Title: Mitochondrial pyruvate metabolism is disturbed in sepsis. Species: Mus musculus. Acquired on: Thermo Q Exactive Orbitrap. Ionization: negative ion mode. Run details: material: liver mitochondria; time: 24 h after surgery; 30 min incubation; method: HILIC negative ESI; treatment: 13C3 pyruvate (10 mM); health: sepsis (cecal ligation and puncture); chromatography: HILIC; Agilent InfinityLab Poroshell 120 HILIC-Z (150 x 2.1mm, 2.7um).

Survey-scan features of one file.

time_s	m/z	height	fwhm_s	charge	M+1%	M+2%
1626	662.474	4.9e5	8	-	-	-
1627	113.024	2.1e6	430	-	-	-
1628	349.247	5.5e6	21	-	-	-
1628	252.196	1.4e6	17	-	-	-
1628	366.299	5.6e5	15	-	-	-
1628	401.328	5.3e5	17	-	-	-
1629	252.155	5.8e5	15	-	-	-
1630	408.308	2.5e6	14	1	24	-
1630	414.368	1.4e6	17	1	27	-
1630	666.614	1.1e6	10	1	40	-
1630	296.204	6.2e5	24	-	-	-
1630	181.123	5.3e5	31	-	-	-
1631	355.229	2.9e6	15	-	-	-
1631	339.263	9.6e5	19	-	-	-
1631	327.190	8.5e5	15	-	-	-
1631	653.619	8.1e5	11	1	48	-
1631	621.520	6.9e5	10	-	-	-
1631	436.309	6.7e5	15	-	-	-
1631	382.221	5.4e5	131	-	-	-
1631	514.284	4.9e5	10	-	-	-
1632	251.152	3.9e6	15	-	-	-
1632	237.136	2.7e6	15	1	14	-
1632	227.212	8.5e5	12	-	-	-
1632	354.226	1.4e7	17	-	-	-
1632	334.237	4.8e6	13	1	22	-
1632	329.242	2.9e6	14	1	19	-
1632	328.311	1.7e6	14	-	-	-
1632	422.292	9.3e5	13	-	-	-
1632	293.222	8.0e5	23	-	-	-
1632	326.314	5.1e5	10	-	-	-
1633	435.285	2.2e6	13	1	26	-
1633	330.182	8.0e5	17	-	-	-
1633	315.227	6.7e5	18	-	-	-
1633	326.294	5.4e5	14	-	-	-
1634	316.211	8.6e5	24	-	-	-
1635	557.490	8.3e5	9	-	-	-
1635	570.485	8.2e5	11	-	-	-
1635	525.390	7.5e5	11	-	-	-
1635	313.181	5.4e5	13	-	-	-
1636	252.159	1.8e6	27	-	-	-
1636	394.269	1.4e6	21	-	-	-
1637	312.177	3.4e6	13	-	-	-
1637	168.103	7.4e5	33	-	-	-
1637	394.180	4.9e5	13	-	-	-
1637	337.284	1.6e6	24	1	24	-
1637	609.521	7.0e5	17	-	-	-
1638	330.226	4.1e6	29	1	18	-
1638	126.129	2.5e6	14	-	-	-
1638	234.149	7.5e5	19	-	-	-
1639	270.206	6.9e6	25	1	17	-
1639	299.232	1.9e6	22	-	-	-
1639	501.390	5.9e5	13	-	-	-
1639	326.162	5.1e5	13	-	-	-
1640	100.933	1.1e7	52	-	-	-
1640	313.200	5.1e5	17	-	-	-
1640	306.182	5.0e5	28	-	-	-
1641	224.201	7.7e5	12	-	-	-
1641	387.248	7.6e5	19	-	-	-
1641	513.390	1.2e6	13	-	-	-
1641	509.359	6.6e5	32	-	-	-
1642	251.175	9.2e5	15	-	-	-
1644	397.305	1.8e6	28	-	-	-
1644	511.375	6.5e5	17	-	-	-
1645	329.206	1.2e6	15	-	-	-
1645	294.217	5.2e5	29	-	-	-
1645	325.248	6.0e5	51	-	-	-
1646	316.166	7.3e5	31	-	-	-
1646	194.154	6.0e5	25	-	-	-
1647	419.290	1.0e6	39	1	31	-
1647	237.116	7.7e5	11	-	-	-
1647	283.190	6.1e5	16	-	-	-
1647	277.179	4.6e6	13	1	18	-
1647	318.182	1.2e6	32	-	-	-
1647	197.118	6.4e5	32	-	-	-
1648	313.248	1.1e6	18	-	-	-
1648	167.071	6.4e5	16	-	-	-
1648	332.269	8.2e5	16	-	-	-
1649	393.346	6.7e6	51	-	-	-
1649	362.279	9.9e5	14	-	-	-
1650	454.372	1.8e6	34	-	-	-
1650	287.221	7.0e5	20	-	-	-
1650	395.242	1.6e6	12	-	-	-
1650	331.237	5.8e5	17	-	-	-
1651	394.350	1.8e6	49	-	-	-
1651	254.211	1.7e6	16	-	-	-
1652	453.368	7.1e6	30	-	-	-
1652	429.324	8.3e5	48	-	-	-
1652	451.280	6.3e5	25	-	-	-
1652	410.253	6.1e5	91	-	-	-
1652	206.154	5.3e5	18	-	-	-
1653	250.144	3.6e6	16	1	16	-
1654	309.253	4.9e6	14	1	19	-
1654	296.185	3.5e6	28	-	-	-
1654	215.164	6.1e5	16	-	-	-
1654	381.274	6.3e6	13	1	20	-
1654	345.229	2.2e6	15	1	22	32
1654	393.226	1.1e6	13	-	-	-
1655	348.216	1.7e6	16	1	23	-
1656	193.123	1.8e6	18	-	-	-
1656	397.269	9.0e5	66	-	-	-
1657	321.253	7.8e5	18	-	-	-
1658	294.206	1.6e6	18	-	-	-
1659	357.310	5.7e5	18	-	-	-
1659	316.247	1.2e6	16	1	20	-
1662	327.308	1.0e7	16	1	9	-
1662	565.422	5.0e5	12	-	-	-
1662	437.337	1.5e6	18	-	-	-
1662	592.469	7.5e5	10	1	41	-
1663	339.234	9.5e5	17	-	-	-
1663	312.216	9.4e6	20	1	17	-
1663	408.308	1.1e6	15	-	-	-
1663	284.213	6.4e5	13	-	-	-
1663	421.269	6.0e5	25	-	-	-
1664	192.139	1.9e6	19	-	-	-
1664	364.208	1.1e6	14	-	-	-
1664	172.134	1.4e6	16	-	-	-
1664	272.222	1.3e6	29	-	-	-
1665	394.258	2.1e6	17	1	21	-
1665	239.164	5.3e5	18	-	-	-
1666	338.231	4.5e6	16	-	-	-
1666	295.237	8.8e5	27	-	-	-
1666	285.125	3.0e6	12	1	19	-
1667	277.143	7.7e5	17	-	-	-
1668	252.196	2.8e6	18	1	16	-
1668	256.227	9.2e5	25	-	-	-
1669	532.375	5.1e5	16	-	-	-
1670	337.248	1.7e6	21	-	-	-
1670	208.097	1.2e6	16	-	-	-
1670	288.216	6.9e5	21	-	-	-
1671	409.342	6.8e6	14	1	27	-
1671	294.217	6.4e5	18	-	-	-
1673	103.040	7.4e6	121	-	-	-
1673	427.316	8.4e5	36	-	-	-
1673	255.159	5.1e5	14	-	-	-
1674	498.354	8.9e5	14	-	-	-
1675	445.198	1.1e6	13	-	-	-
1675	437.301	9.0e5	73	-	-	-
1675	395.362	6.5e5	21	-	-	-
1677	352.156	8.5e5	13	-	-	-
1677	125.097	8.4e5	40	-	-	-
1678	457.279	2.7e6	11	-	-	-
1678	308.221	2.2e6	17	1	19	-
1678	294.242	1.3e6	14	-	-	-
1679	481.327	9.4e5	35	1	34	-
1679	336.216	6.8e5	72	-	-	-
1679	401.279	4.9e5	26	-	-	-
1679	375.276	4.9e6	19	1	20	34
1679	171.139	4.0e6	18	-	-	-
1679	343.258	3.8e6	15	1	18	-
1679	283.238	2.4e6	17	1	18	-
1679	335.268	9.0e5	33	-	-	-
1680	383.253	1.6e6	17	-	-	-
1681	458.282	6.6e5	14	-	-	-
1681	339.299	2.9e6	22	-	-	-
1681	396.274	1.7e6	27	-	-	-
1681	213.197	8.3e5	17	-	-	-
1681	401.328	8.1e5	21	-	-	-
1681	383.326	6.9e5	14	-	-	-
1682	413.300	2.1e6	88	-	-	-
1682	385.221	1.5e6	11	1	23	-
1682	323.232	2.8e6	14	1	21	-
1682	353.278	1.7e6	30	1	23	-
1682	313.237	8.0e5	17	-	-	-
1682	382.258	7.7e5	92	-	-	-
1683	340.303	6.9e5	21	-	-	-
1683	414.303	5.1e5	28	-	-	-
1683	412.316	4.8e5	18	-	-	-
1684	357.237	3.2e6	16	1	21	-
1684	320.221	1.7e6	36	1	20	-
1684	359.253	1.2e6	21	-	-	-
1685	100.933	1.0e7	45	-	-	-
1685	285.206	1.5e6	12	-	-	-
1685	479.312	1.1e6	21	-	-	-
1685	329.242	6.5e5	23	-	-	-
1685	428.311	6.3e5	20	-	-	-
1685	309.205	1.6e6	12	1	19	-
1685	317.198	8.1e5	13	-	-	-
1686	281.222	8.5e6	14	-	-	-
1686	263.212	1.4e6	14	-	-	-
1686	360.237	1.2e6	24	-	-	-
1686	342.245	1.3e6	14	-	-	-
1686	325.211	1.3e6	15	-	-	-
1686	383.289	5.1e5	39	-	-	-
1687	385.232	4.9e5	15	-	-	-
1687	249.149	2.0e6	11	1	19	-
1687	282.225	1.5e6	14	-	-	-
1687	262.180	1.2e6	21	-	-	-
1687	99.009	9.4e5	198	-	-	-
1687	291.159	6.1e5	18	-	-	-
1688	341.242	6.6e6	14	-	-	-
1689	279.195	3.9e6	16	1	17	-
1689	509.359	9.6e5	14	-	-	-
1689	246.112	8.4e5	14	-	-	-
1689	414.368	6.6e5	17	-	-	-
1689	400.269	5.4e5	30	-	-	-
1689	384.237	9.3e5	25	-	-	-
1690	320.179	8.6e5	14	-	-	-
1690	248.164	1.2e7	14	1	16	-
1690	139.076	3.0e6	14	-	-	-
1690	318.182	2.6e6	14	-	-	-
1690	328.247	2.3e6	17	1	22	-
1690	268.227	8.0e5	20	-	-	-
1691	299.232	4.8e6	16	1	17	-
1691	368.242	1.8e6	74	-	-	-
1691	265.180	5.7e5	14	-	-	-
1691	143.127	1.5e6	16	-	-	-
1691	286.229	5.3e5	18	-	-	-
1693	126.092	5.5e5	15	-	-	-
1693	141.092	1.1e7	24	-	-	-
1693	330.226	3.1e6	18	1	20	-
1693	456.306	5.1e5	15	-	-	-
1694	409.305	7.8e6	11	1	26	3
1694	320.198	3.4e6	20	-	-	-
1694	511.374	9.1e5	20	1	30	-
1694	337.236	7.8e5	16	-	-	-
1694	498.288	7.0e5	11	-	-	-
1694	322.195	1.1e6	18	-	-	-
1695	252.159	2.1e6	15	1	17	-
1695	142.095	9.4e5	22	-	-	-
1696	310.237	2.1e6	12	1	20	-
1696	241.180	1.6e6	14	-	-	-
1696	321.201	5.9e5	18	-	-	-
1696	323.195	4.9e5	13	-	-	-
1698	427.280	2.0e6	21	-	-	-
1698	279.206	1.9e6	16	-	-	-
1698	296.221	7.8e5	51	-	-	-
1700	463.316	1.3e6	18	-	-	-
1700	469.327	7.9e5	17	-	-	-
1701	264.196	2.3e6	19	-	-	-
1701	361.268	5.8e5	13	-	-	-
1701	183.139	1.1e6	45	-	-	-
1701	359.081	6.6e5	37	-	-	-
1702	313.077	6.4e5	12	-	-	-
1702	371.253	3.1e6	28	1	21	-
1702	419.103	8.5e5	44	-	-	-
1704	400.214	8.6e5	14	-	-	-
1704	361.236	8.1e5	14	-	-	-
1704	481.279	7.3e5	18	-	-	-
1704	251.152	6.0e5	16	-	-	-
1705	169.017	1.9e6	271	-	-	-
1705	372.329	8.7e5	15	-	-	-
1706	407.290	1.3e6	17	1	33	-
1706	484.411	5.2e5	16	-	-	-
1706	358.257	3.5e6	20	1	21	-
1706	314.232	8.3e5	16	-	-	-
1707	351.263	9.5e6	14	1	22	3
1707	371.326	3.9e6	25	-	-	-
1707	425.300	2.6e6	15	1	26	-
1707	128.108	1.8e6	18	-	-	-
1707	222.149	9.8e5	18	-	-	-
1709	392.362	5.9e5	13	-	-	-
1710	554.346	7.3e5	215	1	31	-
1710	185.154	3.0e6	19	1	15	-
1710	355.294	6.5e5	24	-	-	-
1710	387.240	5.4e5	19	-	-	-
1712	393.274	1.6e6	14	-	-	-
1712	266.211	1.2e7	14	1	17	-
1712	161.045	4.6e6	901	-	-	-
1712	281.211	2.0e6	14	1	18	-
1712	302.187	1.3e6	14	-	-	-
1713	354.172	4.1e6	11	1	19	-
1713	453.295	6.3e5	79	-	-	-
1713	94.980	6.3e5	105	-	-	-
1714	368.151	4.9e5	66	-	-	-
1714	326.242	4.8e5	7	-	-	-
1715	221.154	1.3e6	12	-	-	-
1715	363.263	1.1e6	15	-	-	-
1716	233.154	3.7e6	14	1	17	-
1716	399.240	4.8e5	12	-	-	-
1716	423.284	1.1e6	21	-	-	-
1717	411.285	2.1e6	62	1	24	-
1717	477.332	1.7e6	16	1	29	-
1717	451.316	7.4e5	33	-	-	-
1717	346.200	2.4e6	16	1	22	-
1717	309.253	8.7e5	16	-	-	-
1717	279.195	8.3e5	11	-	-	-
1718	350.231	1.9e6	16	1	22	-
1718	328.238	1.1e6	15	-	-	-
1718	349.283	5.8e5	23	-	-	-
1718	453.287	5.0e5	12	-	-	-
1718	302.232	1.2e6	18	-	-	-
1719	141.017	1.4e7	3	-	-	-
1720	311.221	1.1e6	13	-	-	-
1720	265.138	6.7e5	9	-	-	-
1720	322.237	8.2e5	27	-	-	-
1720	401.300	5.8e5	17	-	-	-
1721	354.262	1.6e6	24	-	-	-
1721	266.146	1.1e6	11	-	-	-
1721	96.959	5.8e5	10	-	-	-
1721	347.148	7.1e5	10	-	-	-
1724	265.139	1.2e6	10	-	-	-
1724	398.289	1.2e6	44	-	-	-
1724	267.153	9.1e5	11	-	-	-
1724	96.960	8.9e5	11	-	-	-
1724	423.321	8.1e5	45	1	29	-
1724	141.017	1.4e7	56	-	-	-
1724	384.273	9.5e5	28	-	-	-
1724	356.188	8.3e5	11	-	-	-
1724	295.237	6.7e5	14	-	-	-
1724	368.326	4.8e5	15	-	-	-
1724	408.274	4.8e5	25	-	-	-
1725	299.232	2.6e6	18	1	21	-
1726	429.295	1.4e6	20	-	-	-
1726	415.316	1.1e6	32	1	28	-
1727	197.154	3.6e6	17	1	13	-
1727	379.258	6.5e5	48	-	-	-
1727	492.278	5.2e5	14	-	-	-
1727	262.180	1.0e6	16	-	-	-
1728	444.306	9.8e5	22	-	-	-
1728	419.253	6.4e5	15	-	-	-
1728	457.326	4.8e5	16	-	-	-
1728	130.944	1.5e7	11	-	-	-
1728	384.284	5.9e5	21	-	-	-
1728	338.268	5.7e5	61	-	-	-
1729	267.195	6.1e6	12	1	18	-
1729	436.317	1.4e6	15	-	-	-
1729	254.248	5.7e5	12	-	-	-
1729	399.285	2.6e6	14	1	22	-
1729	245.154	6.4e5	12	-	-	-
1730	247.169	5.8e5	14	-	-	-
1731	352.247	2.7e6	24	1	22	-
1731	370.258	1.2e6	16	1	22	-
1731	291.195	8.8e5	12	-	-	-
1731	361.211	5.0e5	15	-	-	-
1732	453.368	8.1e6	19	1	28	4
1732	393.346	6.2e6	20	1	27	-
1732	429.324	1.0e6	17	-	-	-
1732	488.246	8.5e5	13	1	30	-
1734	297.151	1.2e7	14	1	17	4
1736	402.230	8.3e5	13	1	34	-
1737	243.195	3.7e6	13	-	-	-
1738	392.242	8.5e5	14	-	-	-
1739	244.199	6.2e5	12	-	-	-
1739	272.230	5.4e5	16	-	-	-
1739	497.322	5.0e5	21	-	-	-
1740	332.221	6.5e5	21	-	-	-
1740	343.294	5.4e5	22	-	-	-
1741	271.227	3.2e6	17	-	-	-
1742	437.337	1.4e6	13	1	35	-
1742	494.293	9.8e5	12	-	-	-
1743	311.269	9.4e5	18	-	-	-
1744	295.226	7.1e6	12	1	18	-
1745	221.154	1.6e6	13	1	15	-
1746	433.306	1.8e6	14	1	28	-
1746	336.252	1.1e6	53	-	-	-
1746	475.317	6.2e5	20	-	-	-
1747	199.170	6.3e6	14	1	13	-
1747	346.257	9.6e5	23	-	-	-
1747	130.944	1.5e7	10	-	-	-
1747	441.295	1.5e6	16	1	25	-
1748	465.332	1.6e6	16	-	-	-
1748	493.327	5.6e5	16	-	-	-
1749	425.300	8.3e6	15	1	25	3
1750	340.247	9.8e5	16	-	-	-
1750	234.113	8.0e5	14	-	-	-
1750	400.305	5.1e5	31	-	-	-
1750	401.256	1.1e6	15	1	24	-
1752	279.162	7.2e5	10	-	-	-
1752	258.206	5.5e5	13	-	-	-
1753	284.222	4.4e6	16	1	17	-
1754	480.308	7.2e5	148	-	-	-
1754	328.247	5.4e6	14	1	19	-
1754	278.222	7.7e5	13	-	-	-
1754	367.294	4.8e5	37	-	-	-
1755	268.227	1.6e6	14	1	17	-
1755	385.305	1.2e6	18	1	24	-
1755	330.226	1.5e6	17	-	-	-
1756	252.159	1.9e6	13	1	15	-
1757	371.289	7.8e6	12	1	21	-
1757	334.237	1.7e6	14	1	25	-
1757	343.225	7.1e5	17	-	-	-
1757	313.237	6.6e5	17	-	-	-
1758	427.280	2.9e6	16	1	25	-
1758	505.256	7.6e5	12	-	-	-
1758	488.348	6.7e5	13	-	-	-
1759	447.321	7.2e5	14	-	-	-
1760	312.170	4.5e6	6	-	-	-
1760	365.279	2.1e6	35	1	23	-
1760	491.348	5.3e5	54	-	-	-
1762	100.933	1.1e7	58	-	-	-
1762	319.226	6.7e6	12	1	22	-
1763	481.256	1.1e6	13	1	23	-
1764	386.289	3.8e6	14	1	25	-
1765	293.211	4.1e6	12	1	19	-
1765	412.269	1.2e6	16	-	-	-
1765	441.332	6.0e5	17	-	-	-
1766	369.274	3.9e6	28	1	23	-
1767	247.169	2.3e6	13	1	15	-
1767	469.327	5.6e5	28	-	-	-
1767	269.211	8.3e6	13	1	17	-
1768	99.009	7.8e5	9	-	-	-
1768	317.210	5.0e5	15	-	-	-
1769	199.170	6.3e6	13	-	-	-
1769	298.245	8.5e5	14	-	-	-
1770	270.206	1.2e6	18	-	-	-
1770	401.337	6.6e5	30	-	-	-
1770	250.144	4.6e6	13	1	17	-
1770	297.242	4.4e6	14	-	-	-
1770	357.273	3.6e6	13	-	-	-
1772	211.153	9.6e5	19	-	-	-
